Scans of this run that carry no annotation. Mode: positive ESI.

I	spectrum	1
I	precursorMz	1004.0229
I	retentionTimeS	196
Product m/z|Height
257.1634|229
375.2044|229
399.7977|239
481.0392|213
489.9050|198
545.9606|265
596.2572|224
676.7280|250
738.8981|193
921.9231|255
937.8672|208
941.0175|198
942.9274|203
943.9957|999
//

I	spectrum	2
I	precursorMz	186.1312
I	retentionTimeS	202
Product m/z|Height
96.0893|382
127.0917|827
149.0933|86
162.0038|273
163.1168|999
165.1158|148
181.1202|429
186.1311|437
//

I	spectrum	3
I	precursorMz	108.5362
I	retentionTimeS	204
Product m/z|Height
87.0015|49
97.5125|233
98.3179|82
98.4717|212
98.5115|999
//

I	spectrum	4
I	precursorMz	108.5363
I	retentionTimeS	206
Product m/z|Height
89.5117|347
96.0095|361
97.5156|826
98.5122|999
//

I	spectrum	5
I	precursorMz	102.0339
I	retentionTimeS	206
Product m/z|Height
84.9590|942
97.0300|999
//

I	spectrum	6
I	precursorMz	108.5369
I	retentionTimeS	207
Product m/z|Height
90.9488|645
95.0127|999
96.0036|645
98.0146|860
101.9083|215
101.9565|303
//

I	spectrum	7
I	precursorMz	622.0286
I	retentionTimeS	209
Product m/z|Height
188.9598|186
217.0683|199
229.9274|213
263.9893|196
265.0175|186
270.9765|189
273.9726|175
277.2368|182
287.9509|172
291.9318|175
292.9279|175
511.1465|192
578.6556|172
622.0244|999
//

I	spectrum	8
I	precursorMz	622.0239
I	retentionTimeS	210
Product m/z|Height
210.0638|537
265.9536|637
267.9448|587
269.9434|699
292.9484|562
351.9622|662
373.9617|537
443.8816|624
521.1144|574
522.1542|587
529.8096|562
540.0263|537
578.6938|999
581.9457|574
//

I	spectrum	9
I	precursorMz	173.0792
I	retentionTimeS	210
Product m/z|Height
111.8787|33
141.9780|293
142.0088|299
153.9435|136
169.9458|282
173.0813|999
//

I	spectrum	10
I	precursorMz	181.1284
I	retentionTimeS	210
Product m/z|Height
97.9674|243
113.9596|331
122.0661|479
123.0829|304
124.0376|419
132.9377|270
134.0196|317
139.9645|263
147.0637|351
163.1155|999
163.9964|310
164.1160|446
175.8245|304
181.1297|405
//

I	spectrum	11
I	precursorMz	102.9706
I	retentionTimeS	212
Product m/z|Height
81.5256|636
90.5228|129
99.1001|45
99.5360|999
//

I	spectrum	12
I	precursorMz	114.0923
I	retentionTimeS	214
Product m/z|Height
91.5413|356
114.0920|999
//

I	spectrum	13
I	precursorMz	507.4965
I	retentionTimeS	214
Product m/z|Height
109.1077|367
167.9430|309
232.9213|323
247.0249|309
311.1198|463
324.9532|382
330.9874|463
336.8508|441
423.1610|323
441.0417|382
489.4736|338
490.8909|323
498.5087|478
507.4979|999
//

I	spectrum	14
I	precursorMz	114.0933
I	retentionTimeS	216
Product m/z|Height
98.0795|113
99.0130|197
114.0919|999
//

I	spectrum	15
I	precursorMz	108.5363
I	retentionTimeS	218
Product m/z|Height
81.5165|72
86.8199|212
87.0039|310
87.1982|145
87.5271|98
89.5061|393
90.9453|186
92.0480|150
95.5133|362
97.5113|362
98.5129|999
99.5320|274
106.5355|285
//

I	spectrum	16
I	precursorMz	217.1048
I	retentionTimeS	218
Product m/z|Height
117.0900|490
136.0108|401
139.0744|428
176.1251|606
200.1364|518
212.9492|339
217.1059|999
//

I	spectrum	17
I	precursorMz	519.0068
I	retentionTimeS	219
Product m/z|Height
114.1082|589
245.9327|452
343.0236|435
360.9139|495
364.9132|367
375.0813|410
433.9398|589
451.5037|452
459.1693|435
479.8322|401
497.0064|376
498.4834|999
507.4982|683
516.5002|452
//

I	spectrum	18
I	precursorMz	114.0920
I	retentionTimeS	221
Product m/z|Height
95.4493|731
96.9605|435
114.0931|999
//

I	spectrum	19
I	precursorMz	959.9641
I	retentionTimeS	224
Product m/z|Height
204.9916|138
319.9232|102
334.8942|93
404.8098|118
413.2573|129
430.1790|127
622.9032|106
691.9551|99
692.8444|133
713.9531|118
715.0397|99
873.3116|133
957.9974|104
959.9603|999
//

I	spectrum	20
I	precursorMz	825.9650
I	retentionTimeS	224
Product m/z|Height
263.8971|227
266.9691|235
319.9482|291
355.9115|205
427.0837|257
469.9100|209
523.9725|216
557.2173|220
559.9378|239
561.9273|313
572.0600|216
736.8832|231
823.0308|291
825.9625|999
//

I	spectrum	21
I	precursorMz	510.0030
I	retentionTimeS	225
Product m/z|Height
162.0772|307
204.9975|391
247.9289|328
260.9424|328
320.9342|370
346.8414|321
433.5050|440
498.4877|755
498.9850|363
500.4871|293
507.5012|999
507.9780|314
508.1707|321
509.9964|265
//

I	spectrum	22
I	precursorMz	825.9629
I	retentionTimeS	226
Product m/z|Height
140.0727|481
247.8879|325
264.8815|818
266.8948|325
279.8712|387
409.7369|325
432.8264|356
581.9265|312
657.1213|281
665.2134|425
669.1006|412
693.9288|506
711.9496|300
825.9719|999
//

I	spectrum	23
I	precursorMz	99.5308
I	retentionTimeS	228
Product m/z|Height
80.0548|80
87.0034|114
88.0188|376
94.4766|463
99.5300|999
//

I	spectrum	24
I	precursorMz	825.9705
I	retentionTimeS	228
Product m/z|Height
216.9598|229
243.9040|163
245.8951|274
381.0999|199
381.1270|209
414.8715|183
466.8563|209
496.8553|189
546.7177|189
577.9907|173
581.9417|215
604.9097|170
709.9402|189
825.9684|999
//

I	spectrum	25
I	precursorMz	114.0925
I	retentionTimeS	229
Product m/z|Height
77.3267|169
90.7991|119
96.9742|174
114.0930|999
//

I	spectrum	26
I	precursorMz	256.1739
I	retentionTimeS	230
Product m/z|Height
111.0831|366
135.1173|389
136.8863|267
140.0679|359
215.0403|214
239.1532|999
240.1524|465
//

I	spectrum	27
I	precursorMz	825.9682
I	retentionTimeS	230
Product m/z|Height
140.0703|217
243.8917|184
245.9046|317
247.9415|236
256.9754|199
346.9303|214
386.9517|181
450.9209|265
469.9459|262
581.9348|206
624.9447|210
634.4033|210
696.9276|203
825.9646|999
//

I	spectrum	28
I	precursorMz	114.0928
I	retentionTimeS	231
Product m/z|Height
97.0643|176
114.0926|999
//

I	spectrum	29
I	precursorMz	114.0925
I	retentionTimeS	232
Product m/z|Height
75.3672|292
114.0921|999
//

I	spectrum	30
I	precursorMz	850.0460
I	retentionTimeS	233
Product m/z|Height
222.0852|410
230.9324|455
247.9352|440
301.9244|358
359.9401|365
463.2510|343
551.0778|380
568.8885|455
583.9882|343
687.7784|373
805.7626|432
807.9962|999
809.0123|567
850.0584|455
//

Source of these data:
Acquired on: maXis
Run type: blank
Method: C18 positive ESI, maXis Q-TOF
Title: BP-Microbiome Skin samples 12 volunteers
